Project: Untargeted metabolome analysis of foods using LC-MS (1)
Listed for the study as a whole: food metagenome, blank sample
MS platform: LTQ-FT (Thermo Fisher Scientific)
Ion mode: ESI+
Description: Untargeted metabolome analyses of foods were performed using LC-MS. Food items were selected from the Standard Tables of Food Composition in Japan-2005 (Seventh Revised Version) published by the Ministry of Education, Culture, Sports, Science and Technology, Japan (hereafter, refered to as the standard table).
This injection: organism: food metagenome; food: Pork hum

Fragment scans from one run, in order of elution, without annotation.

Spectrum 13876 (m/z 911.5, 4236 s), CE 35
{576.4; 1000}

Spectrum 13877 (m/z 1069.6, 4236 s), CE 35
{623.6; 1000 / 703.6; 535}

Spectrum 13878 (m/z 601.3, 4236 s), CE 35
{177.1; 190 / 300.3; 107 / 309.4; 152 / 332.2; 55 / 333.6; 130 / 354.4; 34 / 365.2; 50 / 388.2; 279 / 407.4; 44 / 423.6; 30 / 442.4; 41 / 443.6; 60 / 445.4; 130 / 474.9; 261 / 482.0; 30 / 486.6; 46 / 519.3; 41 / 540.4; 87 / 541.4; 151 / 582.7; 1000 / 583.6; 333 / 586.6; 130}

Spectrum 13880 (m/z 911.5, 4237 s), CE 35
{763.2; 705 / 801.7; 182 / 856.1; 1000 / 894.8; 484}

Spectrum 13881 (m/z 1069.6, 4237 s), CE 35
{388.1; 1000 / 1053.6; 493}

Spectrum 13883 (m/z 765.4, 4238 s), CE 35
{439.5; 985 / 457.1; 479 / 614.9; 580 / 632.8; 370 / 635.1; 399 / 703.7; 1000 / 729.1; 105 / 747.1; 452}

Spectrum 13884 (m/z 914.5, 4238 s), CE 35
{610.5; 1000 / 729.5; 659}

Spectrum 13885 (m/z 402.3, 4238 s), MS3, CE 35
{269.3; 31 / 326.4; 25 / 329.2; 32 / 330.2; 44 / 342.2; 136 / 343.4; 217 / 344.3; 152 / 346.5; 32 / 356.3; 84 / 358.4; 457 / 359.3; 89 / 360.4; 77 / 366.3; 161 / 372.3; 111 / 373.4; 45 / 374.4; 689 / 375.5; 84 / 384.2; 305 / 385.3; 128 / 387.2; 1000 / 388.3; 157 / 402.3; 43}

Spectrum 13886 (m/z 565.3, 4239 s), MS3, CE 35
{341.4; 1000 / 384.3; 183 / 385.4; 88 / 392.8; 62 / 420.5; 73 / 469.5; 67 / 477.3; 150 / 492.5; 196 / 493.5; 84 / 505.3; 187 / 506.3; 182 / 507.0; 210 / 510.2; 61 / 519.3; 299 / 521.5; 108 / 535.6; 160 / 536.4; 88 / 537.5; 293 / 547.4; 937 / 548.3; 380 / 550.4; 353 / 551.5; 89}

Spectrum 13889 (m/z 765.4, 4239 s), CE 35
{213.3; 459 / 421.5; 99 / 427.7; 648 / 439.4; 1000 / 579.5; 763 / 619.1; 117 / 633.6; 712 / 746.5; 354}

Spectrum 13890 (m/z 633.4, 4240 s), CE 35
{243.4; 127 / 251.2; 69 / 298.4; 112 / 325.4; 94 / 447.2; 138 / 453.3; 145 / 478.2; 171 / 479.2; 418 / 480.2; 283 / 519.4; 139 / 536.1; 97 / 539.5; 142 / 572.2; 97 / 583.3; 547 / 591.9; 540 / 597.5; 245 / 599.6; 338 / 600.3; 111 / 601.4; 763 / 612.0; 125 / 615.1; 1000 / 616.1; 147}

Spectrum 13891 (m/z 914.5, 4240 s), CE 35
{681.1; 1000 / 896.4; 866}

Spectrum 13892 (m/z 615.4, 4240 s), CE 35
{187.0; 36 / 278.3; 45 / 285.2; 57 / 335.8; 21 / 348.4; 42 / 351.4; 62 / 361.4; 98 / 365.5; 23 / 382.5; 59 / 421.4; 296 / 423.1; 45 / 432.6; 59 / 439.2; 197 / 509.7; 36 / 561.9; 40 / 571.4; 20 / 582.4; 396 / 583.4; 331 / 597.3; 1000 / 599.8; 64}

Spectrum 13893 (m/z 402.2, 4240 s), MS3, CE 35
{306.2; 47 / 314.5; 38 / 315.4; 30 / 329.3; 71 / 330.3; 37 / 342.4; 214 / 343.3; 264 / 344.3; 145 / 347.3; 73 / 356.4; 122 / 357.3; 129 / 358.2; 310 / 359.2; 61 / 366.4; 174 / 372.4; 125 / 373.5; 58 / 374.2; 1000 / 375.3; 77 / 384.3; 483 / 385.4; 212 / 387.2; 853 / 388.3; 93}

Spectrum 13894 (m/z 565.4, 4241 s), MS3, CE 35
{250.9; 125 / 286.3; 104 / 341.4; 826 / 367.4; 100 / 384.3; 142 / 403.4; 114 / 477.5; 155 / 491.3; 166 / 492.6; 287 / 493.3; 202 / 505.6; 217 / 506.3; 363 / 507.3; 99 / 519.5; 144 / 520.7; 243 / 521.4; 530 / 522.5; 383 / 537.4; 416 / 547.4; 1000 / 548.4; 854 / 549.6; 226 / 550.5; 145}

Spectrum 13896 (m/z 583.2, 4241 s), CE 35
{280.1; 77 / 304.2; 181 / 342.3; 45 / 366.2; 60 / 374.3; 51 / 384.2; 52 / 402.3; 1000 / 403.3; 249 / 404.3; 69 / 509.3; 40 / 510.3; 77 / 511.4; 110 / 521.4; 72 / 523.4; 39 / 539.3; 133 / 540.5; 40 / 547.4; 51 / 555.4; 154 / 565.3; 335 / 566.3; 117 / 567.3; 84 / 568.4; 135}

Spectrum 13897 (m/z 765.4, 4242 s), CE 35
{245.3; 104 / 535.4; 362 / 553.6; 171 / 605.9; 715 / 647.2; 107 / 684.7; 61 / 702.1; 112 / 703.5; 60 / 747.3; 1000}

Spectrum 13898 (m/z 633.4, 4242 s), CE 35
{213.0; 320 / 366.8; 95 / 391.7; 371 / 479.4; 824 / 481.6; 414 / 482.4; 589 / 507.1; 616 / 597.4; 224 / 601.2; 365 / 614.5; 761 / 615.6; 1000}

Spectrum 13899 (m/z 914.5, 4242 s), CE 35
{544.9; 457 / 706.5; 175 / 825.2; 417 / 852.8; 1000 / 855.2; 681 / 877.9; 410}

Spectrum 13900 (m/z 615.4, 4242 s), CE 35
{313.4; 117 / 403.4; 180 / 410.3; 79 / 433.3; 35 / 468.9; 86 / 489.5; 408 / 515.0; 99 / 549.7; 100 / 578.5; 222 / 582.7; 391 / 583.6; 294 / 597.2; 1000 / 598.5; 96}

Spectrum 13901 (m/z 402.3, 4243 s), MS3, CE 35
{267.3; 44 / 328.4; 41 / 329.3; 79 / 342.1; 201 / 343.3; 364 / 344.3; 92 / 356.2; 94 / 357.2; 52 / 358.3; 400 / 359.2; 77 / 360.4; 111 / 366.3; 160 / 372.4; 93 / 373.2; 49 / 374.2; 1000 / 375.4; 79 / 384.2; 350 / 385.2; 328 / 386.4; 93 / 387.3; 799 / 388.3; 79 / 402.2; 36}

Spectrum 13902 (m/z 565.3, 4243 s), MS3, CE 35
{341.5; 299 / 366.2; 114 / 384.5; 220 / 399.3; 116 / 419.2; 89 / 446.2; 85 / 477.2; 85 / 491.4; 126 / 492.6; 518 / 505.4; 161 / 506.5; 135 / 510.2; 99 / 521.4; 161 / 522.2; 275 / 523.6; 101 / 535.4; 257 / 537.4; 181 / 547.3; 1000 / 548.4; 806 / 549.4; 148 / 550.2; 188 / 551.7; 107}

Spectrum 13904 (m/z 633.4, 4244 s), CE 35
{242.1; 56 / 387.4; 98 / 422.7; 76 / 464.5; 58 / 475.3; 217 / 478.4; 229 / 479.4; 462 / 480.2; 463 / 509.8; 171 / 533.3; 76 / 540.5; 83 / 557.6; 160 / 575.5; 111 / 583.4; 395 / 587.5; 237 / 597.2; 288 / 599.0; 249 / 600.2; 98 / 601.3; 1000 / 614.7; 231 / 615.4; 361 / 633.7; 77}

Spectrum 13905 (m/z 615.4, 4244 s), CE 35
{187.2; 78 / 199.2; 69 / 243.3; 20 / 245.2; 67 / 279.2; 36 / 283.0; 37 / 353.6; 30 / 413.8; 40 / 419.4; 39 / 421.5; 41 / 435.0; 29 / 439.5; 144 / 440.4; 167 / 494.3; 30 / 515.3; 46 / 544.0; 35 / 555.3; 109 / 582.3; 340 / 583.4; 145 / 596.9; 294 / 597.5; 1000 / 598.5; 301}

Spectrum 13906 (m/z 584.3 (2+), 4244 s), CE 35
{280.2; 66 / 304.2; 150 / 342.3; 46 / 358.3; 43 / 366.2; 63 / 374.3; 54 / 384.2; 58 / 402.3; 1000 / 403.3; 344 / 404.3; 91 / 510.3; 108 / 511.4; 91 / 521.4; 87 / 523.4; 58 / 539.4; 138 / 540.4; 64 / 547.4; 46 / 555.4; 163 / 556.3; 85 / 565.4; 243 / 566.4; 163 / 568.3; 93}

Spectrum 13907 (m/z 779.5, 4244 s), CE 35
{287.1; 435 / 421.6; 287 / 439.7; 367 / 457.1; 294 / 531.1; 473 / 549.6; 352 / 597.4; 360 / 603.1; 486 / 615.2; 500 / 622.9; 103 / 705.6; 197 / 721.5; 1000 / 761.2; 75}

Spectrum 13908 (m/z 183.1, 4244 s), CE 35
{129.0; 100 / 146.9; 500 / 164.9; 1000}

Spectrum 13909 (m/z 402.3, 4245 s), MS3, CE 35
{305.3; 34 / 306.1; 48 / 329.3; 71 / 330.3; 43 / 342.3; 189 / 343.4; 354 / 344.4; 144 / 347.3; 28 / 356.2; 90 / 357.5; 47 / 358.4; 318 / 359.4; 69 / 360.3; 107 / 366.3; 94 / 372.2; 21 / 374.2; 1000 / 375.4; 157 / 384.2; 375 / 385.4; 118 / 386.3; 27 / 387.3; 837 / 388.4; 126}

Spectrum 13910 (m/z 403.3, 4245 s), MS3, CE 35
{257.0; 84 / 267.9; 87 / 330.3; 191 / 331.3; 218 / 342.3; 36 / 343.2; 221 / 344.2; 983 / 345.2; 110 / 346.2; 38 / 358.4; 161 / 359.3; 351 / 361.4; 65 / 367.1; 85 / 368.6; 27 / 372.3; 43 / 374.6; 364 / 375.4; 1000 / 376.3; 70 / 385.3; 377 / 386.3; 300 / 388.1; 959 / 389.1; 143}

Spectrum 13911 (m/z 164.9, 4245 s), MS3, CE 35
{69.0; 23 / 87.1; 25 / 111.0; 33 / 128.9; 259 / 147.0; 1000}

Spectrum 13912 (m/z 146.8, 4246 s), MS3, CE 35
{68.9; 1000 / 110.7; 38 / 128.9; 213}

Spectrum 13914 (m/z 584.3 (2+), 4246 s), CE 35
{280.0; 42 / 304.2; 153 / 356.3; 52 / 358.2; 51 / 366.4; 51 / 374.2; 60 / 384.2; 76 / 402.3; 1000 / 403.2; 433 / 404.4; 116 / 510.4; 105 / 511.3; 104 / 521.4; 74 / 523.3; 43 / 524.3; 44 / 539.3; 128 / 555.3; 174 / 556.5; 99 / 565.4; 275 / 566.4; 188 / 567.5; 47 / 568.4; 131}

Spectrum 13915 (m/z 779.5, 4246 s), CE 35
{239.3; 30 / 319.5; 124 / 322.9; 22 / 420.6; 46 / 421.3; 28 / 439.3; 719 / 456.8; 173 / 457.5; 75 / 644.6; 30 / 679.8; 100 / 716.6; 84 / 743.3; 121 / 745.9; 1000 / 761.6; 94}

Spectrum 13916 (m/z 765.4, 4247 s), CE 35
{327.2; 139 / 351.1; 140 / 362.4; 358 / 422.4; 69 / 511.7; 42 / 527.6; 96 / 567.3; 45 / 663.8; 306 / 693.6; 1000 / 698.2; 348 / 748.2; 548 / 765.7; 129}

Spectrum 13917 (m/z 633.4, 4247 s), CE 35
{433.9; 457 / 440.5; 301 / 454.5; 173 / 481.3; 86 / 508.4; 118 / 588.0; 216 / 589.6; 314 / 598.3; 415 / 602.7; 415 / 609.7; 1000 / 616.5; 130 / 617.6; 343}

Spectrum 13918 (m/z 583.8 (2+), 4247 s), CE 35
{280.1; 51 / 304.2; 189 / 342.3; 71 / 356.3; 55 / 366.3; 68 / 374.2; 65 / 384.2; 76 / 387.3; 45 / 402.3; 1000 / 403.3; 336 / 404.3; 92 / 510.3; 91 / 511.4; 132 / 521.4; 112 / 539.4; 103 / 540.4; 50 / 555.4; 139 / 556.4; 75 / 565.3; 306 / 566.3; 174 / 568.4; 144 / 569.4; 70}

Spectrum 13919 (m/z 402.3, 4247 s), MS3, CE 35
{267.2; 31 / 329.4; 52 / 331.3; 31 / 342.2; 95 / 343.2; 220 / 344.4; 209 / 347.3; 25 / 356.2; 102 / 357.5; 95 / 358.3; 327 / 359.3; 86 / 360.4; 36 / 366.3; 187 / 372.3; 96 / 373.3; 84 / 374.2; 1000 / 375.2; 121 / 384.3; 329 / 385.3; 193 / 387.2; 956 / 388.2; 86 / 402.3; 33}

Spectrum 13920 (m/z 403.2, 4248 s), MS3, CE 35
{270.4; 44 / 320.9; 38 / 330.3; 220 / 331.1; 41 / 343.4; 192 / 344.2; 888 / 345.3; 282 / 358.2; 231 / 359.2; 430 / 360.3; 107 / 361.4; 108 / 362.3; 56 / 367.4; 97 / 374.3; 231 / 375.2; 900 / 376.3; 114 / 385.2; 380 / 386.3; 308 / 387.4; 215 / 388.3; 1000 / 389.4; 61 / 403.3; 118}

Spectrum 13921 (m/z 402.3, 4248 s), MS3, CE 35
{237.0; 29 / 267.1; 26 / 306.2; 25 / 330.3; 45 / 331.3; 20 / 342.3; 129 / 343.3; 290 / 344.2; 216 / 356.3; 60 / 357.2; 68 / 358.3; 281 / 359.3; 41 / 360.3; 84 / 366.2; 195 / 372.3; 57 / 374.2; 1000 / 375.3; 149 / 384.2; 341 / 385.3; 137 / 386.4; 48 / 387.3; 771 / 388.3; 196}

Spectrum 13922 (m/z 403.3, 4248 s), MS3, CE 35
{341.4; 54 / 343.1; 64 / 344.2; 431 / 345.2; 93 / 347.3; 37 / 358.3; 313 / 359.3; 283 / 360.3; 98 / 362.2; 76 / 367.2; 136 / 368.4; 43 / 372.5; 43 / 374.4; 219 / 375.2; 1000 / 376.1; 36 / 384.3; 81 / 385.3; 522 / 386.2; 282 / 387.5; 97 / 388.2; 467 / 389.4; 247 / 403.3; 61}

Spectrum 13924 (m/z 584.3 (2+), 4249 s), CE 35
{280.2; 63 / 304.2; 148 / 305.2; 40 / 342.3; 43 / 356.2; 51 / 366.2; 69 / 374.3; 45 / 384.3; 67 / 402.3; 1000 / 403.3; 333 / 404.3; 65 / 510.3; 116 / 511.3; 89 / 521.4; 63 / 523.4; 47 / 539.4; 146 / 540.4; 44 / 555.4; 174 / 556.4; 59 / 565.4; 209 / 566.4; 141 / 568.4; 102}

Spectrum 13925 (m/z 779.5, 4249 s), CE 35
{257.3; 562 / 323.0; 542 / 410.2; 248 / 439.6; 356 / 457.3; 1000 / 597.3; 389 / 603.1; 414 / 611.5; 499 / 615.4; 347 / 628.2; 886 / 760.9; 160}

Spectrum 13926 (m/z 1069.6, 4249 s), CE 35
{313.2; 145 / 718.5; 1000 / 786.6; 504}

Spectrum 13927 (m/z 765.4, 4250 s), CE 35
{386.2; 95 / 401.1; 171 / 458.0; 254 / 560.1; 209 / 594.4; 343 / 607.6; 189 / 616.0; 231 / 676.8; 206 / 693.5; 145 / 712.9; 804 / 748.2; 1000}

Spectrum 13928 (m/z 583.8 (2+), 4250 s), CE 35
{280.2; 72 / 304.2; 159 / 342.3; 35 / 366.3; 55 / 374.3; 41 / 384.3; 61 / 387.3; 46 / 402.3; 1000 / 403.2; 330 / 404.3; 68 / 510.4; 94 / 511.3; 74 / 521.4; 73 / 524.4; 51 / 539.4; 143 / 540.5; 40 / 555.4; 154 / 556.5; 56 / 565.3; 306 / 566.3; 165 / 568.3; 117 / 569.4; 38}

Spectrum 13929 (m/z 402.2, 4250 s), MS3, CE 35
{326.1; 26 / 329.2; 45 / 330.4; 37 / 342.3; 156 / 343.2; 352 / 344.3; 174 / 356.4; 184 / 357.3; 73 / 358.2; 300 / 359.3; 79 / 360.3; 93 / 361.3; 32 / 366.3; 130 / 372.2; 56 / 373.3; 92 / 374.2; 856 / 375.2; 139 / 384.3; 296 / 385.2; 191 / 387.2; 1000 / 388.2; 104 / 402.5; 57}

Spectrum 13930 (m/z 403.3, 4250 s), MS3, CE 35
{268.0; 68 / 305.9; 44 / 330.2; 239 / 331.3; 71 / 332.3; 92 / 343.2; 123 / 344.3; 846 / 345.2; 304 / 357.4; 63 / 358.3; 215 / 359.3; 249 / 361.4; 60 / 367.0; 42 / 374.2; 271 / 375.4; 1000 / 376.5; 47 / 385.1; 379 / 386.3; 503 / 387.3; 147 / 388.3; 908 / 389.2; 116 / 403.4; 60}

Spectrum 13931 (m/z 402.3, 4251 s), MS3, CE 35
{267.1; 27 / 305.4; 38 / 329.3; 75 / 342.1; 190 / 343.2; 366 / 344.2; 180 / 356.4; 61 / 357.2; 140 / 358.2; 447 / 359.3; 58 / 360.3; 87 / 361.1; 27 / 366.4; 198 / 372.4; 104 / 373.5; 202 / 374.3; 1000 / 375.2; 118 / 384.3; 471 / 385.4; 209 / 386.2; 60 / 387.2; 837 / 388.2; 154}

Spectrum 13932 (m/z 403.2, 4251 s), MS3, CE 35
{238.0; 65 / 268.1; 71 / 316.2; 171 / 330.3; 100 / 331.3; 80 / 343.0; 310 / 343.8; 152 / 344.4; 594 / 345.3; 97 / 357.7; 129 / 358.4; 166 / 359.4; 237 / 361.4; 117 / 367.4; 204 / 374.4; 250 / 375.3; 1000 / 376.1; 86 / 385.4; 394 / 386.5; 120 / 387.2; 102 / 388.3; 953 / 389.3; 235}

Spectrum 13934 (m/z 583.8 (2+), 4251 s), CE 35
{280.2; 50 / 304.2; 102 / 358.3; 42 / 366.2; 53 / 374.2; 47 / 384.2; 49 / 402.3; 1000 / 403.3; 352 / 404.4; 59 / 510.4; 97 / 511.4; 87 / 521.4; 55 / 522.4; 43 / 523.4; 39 / 539.4; 130 / 547.4; 46 / 555.3; 182 / 556.5; 52 / 565.3; 251 / 566.3; 172 / 567.5; 53 / 568.4; 106}

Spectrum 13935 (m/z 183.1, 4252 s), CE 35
{128.9; 83 / 146.4; 38 / 147.0; 404 / 164.9; 1000}

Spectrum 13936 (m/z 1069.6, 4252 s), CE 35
{329.9; 1000}

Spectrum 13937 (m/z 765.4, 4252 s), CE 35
{202.9; 25 / 220.1; 39 / 246.2; 36 / 422.2; 89 / 439.5; 33 / 440.3; 101 / 458.2; 42 / 510.0; 48 / 584.2; 35 / 598.5; 61 / 621.4; 21 / 693.4; 1000}

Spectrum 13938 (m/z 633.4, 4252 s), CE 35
{365.4; 422 / 481.4; 844 / 497.2; 439 / 511.0; 150 / 531.6; 717 / 535.4; 946 / 558.3; 242 / 583.1; 88 / 584.6; 342 / 588.4; 336 / 600.4; 205 / 602.5; 195 / 607.9; 1000 / 616.2; 315 / 625.3; 291}

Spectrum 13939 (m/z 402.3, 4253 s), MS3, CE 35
{269.3; 27 / 329.3; 86 / 330.3; 52 / 342.4; 141 / 343.3; 261 / 344.4; 207 / 356.3; 122 / 357.2; 57 / 358.3; 373 / 359.3; 138 / 360.4; 85 / 366.4; 189 / 372.3; 62 / 373.3; 98 / 374.2; 1000 / 375.3; 151 / 384.2; 447 / 385.3; 279 / 386.6; 39 / 387.3; 831 / 388.3; 207 / 402.2; 37}

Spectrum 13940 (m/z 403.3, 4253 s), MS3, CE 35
{249.1; 47 / 270.3; 30 / 327.1; 37 / 330.2; 30 / 343.3; 131 / 344.3; 663 / 345.2; 105 / 346.9; 107 / 356.7; 70 / 357.5; 89 / 358.3; 230 / 359.3; 225 / 367.4; 87 / 373.1; 64 / 374.3; 181 / 375.3; 1000 / 377.3; 25 / 385.2; 143 / 386.4; 338 / 388.2; 750 / 389.2; 57 / 403.4; 133}

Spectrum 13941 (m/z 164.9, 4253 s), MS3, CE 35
{68.7; 32 / 128.9; 334 / 147.0; 1000}

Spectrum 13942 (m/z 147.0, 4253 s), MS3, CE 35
{68.9; 1000 / 70.9; 72 / 83.1; 146 / 103.1; 41 / 110.9; 188 / 129.0; 333}

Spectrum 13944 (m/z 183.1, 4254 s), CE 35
{129.0; 109 / 146.9; 489 / 165.0; 1000}

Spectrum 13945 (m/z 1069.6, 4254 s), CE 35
{504.0; 1000 / 916.8; 256}
